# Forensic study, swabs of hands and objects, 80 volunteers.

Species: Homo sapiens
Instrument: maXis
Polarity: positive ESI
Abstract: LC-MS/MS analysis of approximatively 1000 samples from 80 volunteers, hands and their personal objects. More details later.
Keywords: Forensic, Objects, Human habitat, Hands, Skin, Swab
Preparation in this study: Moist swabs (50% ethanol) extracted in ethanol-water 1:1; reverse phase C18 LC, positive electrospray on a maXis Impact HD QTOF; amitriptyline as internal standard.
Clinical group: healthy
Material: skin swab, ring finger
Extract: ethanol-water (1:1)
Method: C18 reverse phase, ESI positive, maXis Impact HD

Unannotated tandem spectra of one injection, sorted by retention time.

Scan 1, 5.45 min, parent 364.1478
strong (>30%): 99.0807 107.0844 115.1092 117.0883 129.0507 138.9367 149.0571 152.1155 155.0718 165.0912 171.0854 177.1100 184.0957 188.0764 225.0436 251.0896 259.1639 275.1932 341.1407 341.1456 344.8786 359.1349

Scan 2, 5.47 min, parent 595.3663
strong (>30%): 311.1260 595.3615
medium (5-30%): 110.1039 145.1245 149.0930 162.0275 167.1161 184.0984 197.1639 211.0957 223.0976 247.0573 255.0649 343.1459 365.2084 403.0715 421.4229 559.2601 579.3157 592.2018 592.3083 593.4167

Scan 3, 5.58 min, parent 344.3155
strong (>30%): 93.0696 95.0835 105.0343 109.1066 121.1019 149.0593 163.0716 187.0914 189.1280 201.8788 207.2065 263.2686 277.2236 278.2868 288.2656 297.3080 308.2910 309.3003 326.3011 342.1458
medium (5-30%): 181.1171 221.1546

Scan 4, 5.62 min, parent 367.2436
strong (>30%): 327.1967 367.2447
medium (5-30%): 108.0919 112.0459 121.1016 145.0454 159.1155 164.1574 167.1200 169.0865 178.0584 199.0720 205.1308 230.1327 247.0957 276.1019 280.2238 281.1922 287.1974 297.0879 331.2039 365.1371

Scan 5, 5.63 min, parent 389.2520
strong (>30%): 149.0201 171.1028 201.1486 227.1260 371.2380 387.2498 389.2571
medium (5-30%): 109.0976 128.1107 157.0087 165.1956 193.0571 204.1157 223.1391 228.1346 245.1352 245.1859 246.1278 253.1982 277.2129 331.2605 367.2282

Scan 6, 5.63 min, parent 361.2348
strong (>30%): 105.0384 107.0527 173.0777 175.1209 201.0961 202.0891 203.1285 217.1521 232.0789 239.1025 255.2314 290.1561 295.2371 311.1954 324.2428 328.7039 329.2063 331.1556 344.1739 354.1658 359.1552 361.2347

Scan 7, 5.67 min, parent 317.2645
strong (>30%): 107.0507 111.0466 124.1203 133.0940 150.0582 161.1380 166.1296 176.1458 177.1842 188.0928 217.1928 218.1871 245.2262 253.1951 258.2112 261.2290 274.2158 280.2297 281.2526 297.9417 299.1852 299.2639

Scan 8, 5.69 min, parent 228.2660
strong (>30%): 228.2671
medium (5-30%): 108.0898 127.1248 135.0835 142.8298 147.1188 149.1317 149.9436 151.1070 159.1080 167.0300 168.1443 183.1071 191.1421 209.1160 209.1591 212.2032 225.0494

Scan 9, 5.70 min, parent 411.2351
strong (>30%): 411.2365
medium (5-30%): 95.0819 101.0752 139.1148 149.0533 163.1046 177.1250 187.1017 189.1302 241.0664 285.8312 304.0736 310.0791 311.2423 316.1751 359.2266 373.2793 393.2749 401.6715 409.1120 409.2133 409.2487

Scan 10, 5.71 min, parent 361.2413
strong (>30%): 93.0665 101.0592 115.0815 121.0621 131.0797 162.9878 215.1351 215.9961 219.2070 227.0519 227.1897 232.1272 233.2249 250.1517 277.2061 301.1864 311.1161 329.2013 353.1550 353.1802 359.2681 361.2380

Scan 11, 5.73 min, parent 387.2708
strong (>30%): 89.0574 109.1007 125.1023 139.0492 147.1200 151.0885 155.0965 164.1140 173.1430 213.1599 255.2171 267.2261 275.2601 305.2650 306.2737 315.0732 329.2518 349.1748 371.2334 380.2130 385.3624 387.2685

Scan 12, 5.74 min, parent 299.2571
strong (>30%): 137.1245 155.1428 179.1780 299.2538
medium (5-30%): 91.0506 92.0568 96.1134 111.1155 119.0844 121.0776 123.1160 129.0846 133.0054 149.1343 151.1487 209.1881 239.2314 243.1433 245.2264 263.2312 281.2432 282.2764

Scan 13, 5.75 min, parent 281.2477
strong (>30%): 83.0842 95.0850 97.1061 107.0837 111.0822 135.1175 143.1089 151.1058 151.1526 155.1450 175.1459 190.8127 195.1325 197.1583 207.1403 207.1975 221.1208 234.1398 237.8594 245.2231 248.1501 263.2011

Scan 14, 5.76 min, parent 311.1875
strong (>30%): 85.1021 97.1040 99.1188 113.1331 143.0029 293.2110 295.2270
medium (5-30%): 91.0526 109.8578 111.0843 122.0726 151.0753 163.0031 167.1406 169.1923 177.0968 198.1420 210.1523 250.1676 275.1976 291.2068 295.2699

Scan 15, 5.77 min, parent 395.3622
strong (>30%): 113.0540 377.3553 395.3625
medium (5-30%): 99.0431 109.1194 111.0717 124.8690 140.0802 189.1576 197.1978 198.1791 199.1661 213.9618 227.0580 233.1916 238.2273 242.1956 278.2233 319.1621 322.1629 355.1590 378.3618

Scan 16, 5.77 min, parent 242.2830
strong (>30%): 242.2807
medium (5-30%): 110.0684 125.0990 133.1039 137.0977 139.1149 154.0981 160.0497 167.0147 167.1442 179.1051 189.1631 195.0592 200.1899 201.1699 206.1971 207.1430 217.1430 223.1272 223.2067 223.2375 224.2034

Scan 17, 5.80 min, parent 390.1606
strong (>30%): 225.1492 287.1859 288.1953 367.1460 371.2423 385.1437
medium (5-30%): 123.1158 149.0212 177.1046 181.1192 187.1070 215.0913 243.1568 269.1435 269.1725 294.2131 319.3181 343.1712 367.1895 371.2728 371.3039 388.2202

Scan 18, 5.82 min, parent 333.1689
strong (>30%): 85.1001 99.0785 114.0557 119.0798 125.0954 131.0795 136.0856 143.1172 150.0627 157.0184 174.1486 193.0705 199.1081 201.0737 229.0645 253.2134 253.2484 254.2349 264.0926 313.1749 315.1646 331.1878

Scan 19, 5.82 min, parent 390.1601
strong (>30%): 82.0274 109.1130 124.8976 141.0911 149.0285 248.1172 262.1643 270.1812 283.0214 285.7401 287.1915 294.1446 305.1955 317.2006 349.1686 350.1953 367.1472 368.1545 369.2341 372.7451 385.1606 385.2213

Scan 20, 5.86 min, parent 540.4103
strong (>30%): 90.0551 157.1277 272.2174
medium (5-30%): 99.0849 165.0857 173.0959 175.1366 177.1120 181.0844 217.1077 238.9518 239.1701 267.1643 272.1424 281.1187 370.2054 456.2459 461.2103 498.4899 507.5062 510.0081 524.3753

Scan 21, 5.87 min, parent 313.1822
strong (>30%): 99.0826 104.9956 105.0323 123.0408 133.1015 149.0624 172.1191 183.1339 185.0272 193.0693 209.1217 213.0525 224.1438 236.0965 255.1567 266.2775 279.2170 293.1797 295.2276 296.2894 300.1519 311.3230

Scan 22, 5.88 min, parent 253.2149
strong (>30%): 93.0685 95.0840 97.0989 109.1035 115.0751 121.0965 127.1540 135.1183 142.8987 143.1065 151.1486 157.1207 161.1290 165.1240 193.1925 197.1512 213.1745 217.1940 219.2133 235.2035 236.2030 237.2155

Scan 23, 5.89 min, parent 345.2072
strong (>30%): 93.0723 97.0609 97.1020 145.0909 163.0752 165.1292 167.0686 173.1225 189.0045 203.0974 232.1879 233.1886 240.2320 249.2158 255.2394 279.2289 280.1830 282.2699 289.2561 325.2531 327.1980 328.2076

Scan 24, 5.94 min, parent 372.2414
strong (>30%): 107.0695 187.0278 275.2598 276.2510 355.2221
medium (5-30%): 85.0802 91.0659 95.0679 98.0644 152.9726 169.0403 217.1374 261.1362 268.3000 275.3398 277.2034 277.7729 281.2493 307.2339 354.2749 370.1335 370.2941

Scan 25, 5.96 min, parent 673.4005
strong (>30%): 211.2044
medium (5-30%): 95.0861 109.0998 113.1359 212.2072 319.1928 337.2013 671.4118
weak (<5%): 193.1962 201.1263 335.2197 341.2654

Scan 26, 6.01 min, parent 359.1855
strong (>30%): 148.9881 296.2950
medium (5-30%): 95.0833 125.0913 133.0994 160.0598 161.8858 166.9931 167.1098 170.1740 221.2280 226.2171 233.1371 240.2413 265.1376 297.2914 312.1481 340.1732 352.3091 357.2516 357.3427 359.1875

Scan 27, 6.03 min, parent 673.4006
strong (>30%): 211.2047
medium (5-30%): 95.0832 97.0971 109.1003 113.1301 123.1126 133.0856 151.0936 212.2082 337.2066
weak (<5%): 137.1401 267.1709 320.2794 654.4028 670.8335

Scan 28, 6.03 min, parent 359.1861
strong (>30%): 148.9859 359.1871
medium (5-30%): 113.0582 115.0794 129.0574 142.0706 149.9907 150.9839 151.1217 163.1123 168.9935 181.1139 185.1058 226.2185 229.1927 253.2615 296.2924 297.2930 343.2838 357.1988 357.2531 357.3741

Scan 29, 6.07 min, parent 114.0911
strong (>30%): 114.0909
medium (5-30%): 92.1407

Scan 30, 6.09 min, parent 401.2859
strong (>30%): 401.2853
medium (5-30%): 89.0583 133.0847 148.9812 151.0938 163.0740 296.2977 319.2859 320.2907
weak (<5%): 85.0635 134.0895 139.1171 189.1191 191.1777 254.1478 257.1642 298.2915 299.1539 302.6815 339.1689 348.6912 399.4036

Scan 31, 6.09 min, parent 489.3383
strong (>30%): 419.1738 442.1888 489.3390
medium (5-30%): 139.0772 195.1090 270.2828 343.2264 383.1535 384.1633 401.1660 404.1932 420.1807 437.1900 442.2421 443.1930 444.1952 445.1776 460.2069 486.3649 487.2368 487.3408
weak (<5%): 233.1914

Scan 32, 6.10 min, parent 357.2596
strong (>30%): 105.0331 107.0687 118.0733 142.0539 148.9860 157.0983 163.0707 183.1285 185.1435 196.1266 201.1302 211.1214 217.1955 220.1173 239.1699 247.2455 264.2285 269.2380 286.1504 296.2875 323.2587 339.2531

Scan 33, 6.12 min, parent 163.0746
strong (>30%): 105.0311 134.0689 163.0770

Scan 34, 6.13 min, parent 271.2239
strong (>30%): 91.0543 95.0852 96.0875 96.1017 97.1000 98.0662 109.1007 111.1073 123.0122 135.1139 138.1084 138.1388 139.0797 142.1582 155.1521 155.1668 183.1366 204.0844 225.2187 235.1969 252.2114 253.2150

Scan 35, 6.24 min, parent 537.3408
strong (>30%): 537.3364
medium (5-30%): 98.8966 117.0925 119.0777 125.0924 133.1015 142.9413 145.0979 171.0618 183.0908 197.0742 199.0830 233.1808 243.1614 253.1853 265.1577 357.2322 363.2615 443.2403 508.7694 526.8036 535.5836

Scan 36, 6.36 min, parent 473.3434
strong (>30%): 232.1367 253.1994 328.2467 407.1784 425.1842 447.2262 471.3230 473.3491
medium (5-30%): 109.1042 134.0898 137.0687 151.1097 192.9441 203.0948 216.1513 226.1546 227.1841 238.1294 249.1721 317.1555 466.2453 471.3605

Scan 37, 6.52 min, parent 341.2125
strong (>30%): 85.0433 91.0537 97.1020 102.0488 105.0343 109.0984 147.1092 160.1201 245.0656 252.9704 264.2669 300.2484 301.1516 307.1526 313.2200 323.2090 324.2948 326.3423 339.0959 339.2460 339.3778 341.2117

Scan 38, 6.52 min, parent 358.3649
strong (>30%): 358.3657
medium (5-30%): 88.0763 119.0886 149.1390 153.0854 175.1512 185.0841 214.1814 220.0113 239.1147 241.2034 262.2290 263.0788 283.2559 287.2243 319.1868 319.2223 339.9420 341.2131 349.1444 353.7880 356.3812

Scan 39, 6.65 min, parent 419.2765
strong (>30%): 419.2754
medium (5-30%): 89.0641 112.0437 114.0907 123.0099 149.0219 161.0950 189.1492 197.0101 222.0919 276.1414 293.0617 311.2933 321.2499 335.1830 353.9001 362.2319 371.2157 376.4584 402.2254 408.1074 417.3748

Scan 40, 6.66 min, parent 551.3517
strong (>30%): 551.3500
medium (5-30%): 90.0611 133.0901 140.1013 163.1096 167.1482 197.1888 199.1080 227.1590 249.1654 251.1336 257.2503 275.2139 293.2625 308.2894 319.2491 355.1788 377.7091 527.0139 531.3878 531.8165 549.3452

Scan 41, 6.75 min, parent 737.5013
strong (>30%): 737.4950
medium (5-30%): 124.0329 133.0845 146.0911 169.0219 180.1014 184.0768 219.2218 221.1391 279.1690 293.1504 325.2645 326.2834 341.2041 369.2996 375.2446 376.2465 423.2692 562.3008 658.4977 705.6043 735.4688

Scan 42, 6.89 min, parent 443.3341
strong (>30%): 443.3322
medium (5-30%): 87.0477 149.1269 151.0956 164.0784 171.1087 188.0975 201.1190 218.1664 259.0332 295.1830 309.2815 315.1071 325.3098 332.2168 333.1062 347.3143 364.3348 389.1624 403.1827 421.1883 440.1964

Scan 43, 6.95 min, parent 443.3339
strong (>30%): 443.3348
medium (5-30%): 325.3122 347.3201
weak (<5%): 97.0689 129.1028 136.1232 160.0550 173.1355 233.1464 295.1112 299.2578 313.0095 326.3228 329.0829 363.2019 374.1985 382.3525 387.2189 397.2085 397.4365 427.3522 441.2835

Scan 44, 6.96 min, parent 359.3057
strong (>30%): 268.3029 359.3074
medium (5-30%): 105.0671 107.0816 110.0977 117.0566 121.0987 123.1337 133.1073 147.1174 149.1304 163.1464 175.1505 215.1792 231.1263 238.2092 243.2198 295.2280 295.2615 299.2784 314.7211 357.2880

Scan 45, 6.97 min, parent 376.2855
strong (>30%): 90.0595 99.0808 111.0069 117.0799 133.0962 138.1414 155.1414 157.1268 173.1381 195.1214 207.7990 234.2830 246.2282 270.3161 295.2607 323.2597 333.3011 335.2128 337.1628 341.2854 358.2672 376.2889

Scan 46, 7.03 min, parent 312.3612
strong (>30%): 312.3624
medium (5-30%): 83.0823 85.0690 95.0823 111.1140 120.0951 158.0116 161.0925 165.0959 167.1842 172.0852 202.0589 223.0914 227.2347 233.8963 267.2715 279.1988 284.8439 291.3457 292.1980
weak (<5%): 149.0710 218.1605

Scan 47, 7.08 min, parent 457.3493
strong (>30%): 457.3501
medium (5-30%): 95.0878 96.9652 109.1054 111.0406 143.0702 145.0961 163.1544 165.1680 187.1403 203.0985 219.2048 221.1427 227.1793 233.1467 244.2144 247.1901 289.2670 309.1776 397.2586 398.3132 439.3221

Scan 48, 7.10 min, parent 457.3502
strong (>30%): 457.3486
medium (5-30%): 97.0944 113.0965 121.0965 125.0593 142.0899 143.0869 145.0865 172.1353 179.0629 181.0448 199.1202 217.1903 283.0426 341.6678 352.3534 365.2395 372.3784 399.1944 407.3122 410.2036 412.2151

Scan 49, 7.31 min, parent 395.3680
strong (>30%): 395.3674
medium (5-30%): 85.1022 97.0982 111.1158 113.0626 123.1142 133.0903 140.0663 145.0976 147.1183 161.1306 165.1856 180.7986 185.1246 209.1508 222.0272 256.1361 265.2556 325.3109 361.2790 375.2837 393.3242

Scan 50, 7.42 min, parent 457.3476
strong (>30%): 457.3516
medium (5-30%): 81.0331 87.0477 107.0897 115.0388 124.1237 137.1499 149.0395 158.2015 177.1206 203.1398 205.1649 205.1962 229.1415 231.9697 302.1942 313.2660 361.3514 419.3194 440.3306 441.3969 455.3322

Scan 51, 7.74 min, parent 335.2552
strong (>30%): 335.2514
medium (5-30%): 89.0604 95.0794 100.0745 122.0529 137.0896 144.0751 211.2084 222.0655 237.1547 240.2321 256.1136 257.2506 279.1360 295.1997 302.1738 313.1885 319.3007 321.6637 331.2064 333.2137 333.2843

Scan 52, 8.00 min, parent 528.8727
strong (>30%): 83.0895 117.1010 155.1065 177.1135 210.1107 227.1273 245.1387 261.1293 330.2446 339.2888 379.2834 395.2323 395.7336 453.3487 490.3297 509.3828 520.3646 526.3983 527.0781
medium (5-30%): 93.0704 99.9810 189.1141

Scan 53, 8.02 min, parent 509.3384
strong (>30%): 97.0989 191.1808 506.8471 509.3334
medium (5-30%): 98.1096 125.1313 133.0874 138.0525 159.1106 166.0784 175.0973 177.1154 198.8198 199.1226 227.1300 239.1487 241.1295 254.1400 308.7332 330.7399 374.7147 387.6724

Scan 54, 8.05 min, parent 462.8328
strong (>30%): 89.0602 93.0684 97.1042 109.1069 111.1201 133.0865 135.0812 139.0750 149.1293 177.0888 177.1126 254.1346 315.1827 318.2003 318.7004 329.1765 335.2595 403.1909 454.3217 454.8291 461.3031 462.8391

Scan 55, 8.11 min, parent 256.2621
strong (>30%): 256.2602
medium (5-30%): 76.0758 116.1094 119.0820 128.9579 135.1042 143.9794 154.1299 161.0949 189.9785 199.0550 207.8730 214.0749 215.8908 224.2299 231.9060 236.1757 251.8995

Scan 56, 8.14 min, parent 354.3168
strong (>30%): 113.0796 163.1043 331.2991 332.3096 354.3168
medium (5-30%): 77.0061 85.0450 97.0979 114.0769 130.0731 131.0899 183.1336 215.0501 232.0632 237.1541 255.2420 292.2689 313.2869 314.2948 333.2917 335.3098 336.2058

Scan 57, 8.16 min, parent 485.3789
strong (>30%): 485.3809
medium (5-30%): 81.0300 86.0969 111.1218 115.1121 148.0725 173.1532 175.0795 185.1333 217.0781 327.2488 365.1429 368.3789 369.2607 418.0741 422.4713 442.7212 461.8801 468.3409 482.3575 483.3301 483.3654

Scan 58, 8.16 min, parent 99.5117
strong (>30%): 98.9618 99.0864 99.5115

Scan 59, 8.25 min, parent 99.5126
strong (>30%): 87.0052 99.5101

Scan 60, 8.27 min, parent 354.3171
strong (>30%): 331.3025 354.3160
medium (5-30%): 83.0805 97.0413 99.0626 100.0665 101.0412 103.0755 107.0486 111.0591 113.0784 129.0716 151.1510 162.1362 165.0934 181.1085 269.2708 308.2685 313.2165 313.2863 332.2989 333.3223

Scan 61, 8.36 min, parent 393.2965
strong (>30%): 393.2980
medium (5-30%): 98.9848 109.0801 116.9809 133.0949 135.1184 137.1292 149.1246 150.0217 151.1463 155.1116 156.9715 167.0313 173.0072 199.1451 307.2088 351.2318 375.3066 385.1834 389.1967 391.3140 391.3515

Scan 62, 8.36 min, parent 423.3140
strong (>30%): 423.3192
medium (5-30%): 121.1017 123.1182 158.9728 159.0731 175.1422 179.1638 204.1414 209.0875 231.2198 251.7360 255.0840 269.1015 285.2034 299.2645 309.0338 331.1704 341.2059 359.2053 377.2183 380.2307 400.2354

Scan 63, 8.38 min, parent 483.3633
strong (>30%): 481.3615 483.3659
medium (5-30%): 81.0671 95.0823 110.1038 145.1028 175.1156 185.0165 186.0726 256.2312 269.2186 284.2505 310.3557 314.2622 314.7382 321.1004 382.3168 441.2342 480.3036 480.4298 480.5122 481.2639
